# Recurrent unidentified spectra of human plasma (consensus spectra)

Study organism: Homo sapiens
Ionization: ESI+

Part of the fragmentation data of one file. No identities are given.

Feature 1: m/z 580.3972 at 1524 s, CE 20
• 229.1435 | 100
• 375.2659 | 76
• 184.0734 | 28
• 545.3601 | 26
• 376.2695 | 9
• 104.1071 | 8
• 230.1467 | 7
• 357.2556 | 6
• 546.3636 | 5
• 321.2786 | 4
• 189.1121 | 4
• 133.0861 | 4
• 89.0600 | 4
• 263.2370 | 3
• 185.0770 | 3
• 121.0650 | 3
• 561.4856 | 3
• 97.1013 | 3
• 165.0913 | 2
• 509.3836 | 2
• 491.3731 | 2
• 95.0857 | 2

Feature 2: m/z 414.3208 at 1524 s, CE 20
• 271.1533 | 100
• 414.3262 | 72
• 133.0845 | 14
• 89.0581 | 14
• 165.0897 | 12
• 397.2948 | 11
• 272.1567 | 8
• 177.1110 | 6
• 209.1162 | 6
• 71.0839 | 5
• 344.9760 | 5
• 85.0995 | 4
• 121.0633 | 4
• 291.2312 | 2
• 183.1005 | 2

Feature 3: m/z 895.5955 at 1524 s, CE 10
• 895.5974 | 100
• 184.0736 | 9
• 876.6856 | 2
• 837.4872 | 1
• 877.6915 | 1
• 185.0770 | 1
• 878.5519 | 1

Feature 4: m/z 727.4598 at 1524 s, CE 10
• 727.4599 | 100
• 363.2885 | 1
• 178.2297 | 1
• 429.9816 | 1

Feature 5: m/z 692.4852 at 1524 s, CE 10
• 692.4871 | 100
• 184.0730 | 66
• 185.0763 | 2

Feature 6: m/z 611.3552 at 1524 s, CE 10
• 611.3553 | 100
• 485.3471 | 3
• 307.2996 | 2
• 184.0733 | 1
• 359.2054 | 1

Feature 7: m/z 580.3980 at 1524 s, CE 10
• 229.1435 | 100
• 375.2660 | 90
• 563.3709 | 62
• 545.3601 | 50
• 561.4869 | 14
• 564.3750 | 12
• 376.2697 | 11
• 184.0733 | 10
• 546.3642 | 9
• 133.0860 | 7
• 562.4898 | 7
• 230.1470 | 6
• 165.0910 | 5
• 177.1123 | 4
• 89.0598 | 3
• 247.1540 | 3
• 209.1172 | 3
• 580.3917 | 3
• 339.2890 | 3
• 357.2556 | 2
• 104.1071 | 2
• 561.4119 | 2

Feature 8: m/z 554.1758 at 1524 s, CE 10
• 371.1010 | 100
• 372.1017 | 19
• 223.0636 | 13
• 297.0824 | 4
• 519.1389 | 3

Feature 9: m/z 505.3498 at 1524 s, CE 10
• 505.3496 | 100
• 504.3439 | 35
• 505.4212 | 23
• 504.4071 | 5
• 504.5094 | 3
• 505.1046 | 2

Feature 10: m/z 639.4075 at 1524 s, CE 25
• 639.4074 | 100
• 638.5834 | 1

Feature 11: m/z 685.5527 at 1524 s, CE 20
• 685.5520 | 100
• 317.2087 | 12
• 184.0734 | 2
• 318.2121 | 1

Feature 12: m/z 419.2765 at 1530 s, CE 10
• 419.2769 | 100
• 361.1825 | 1
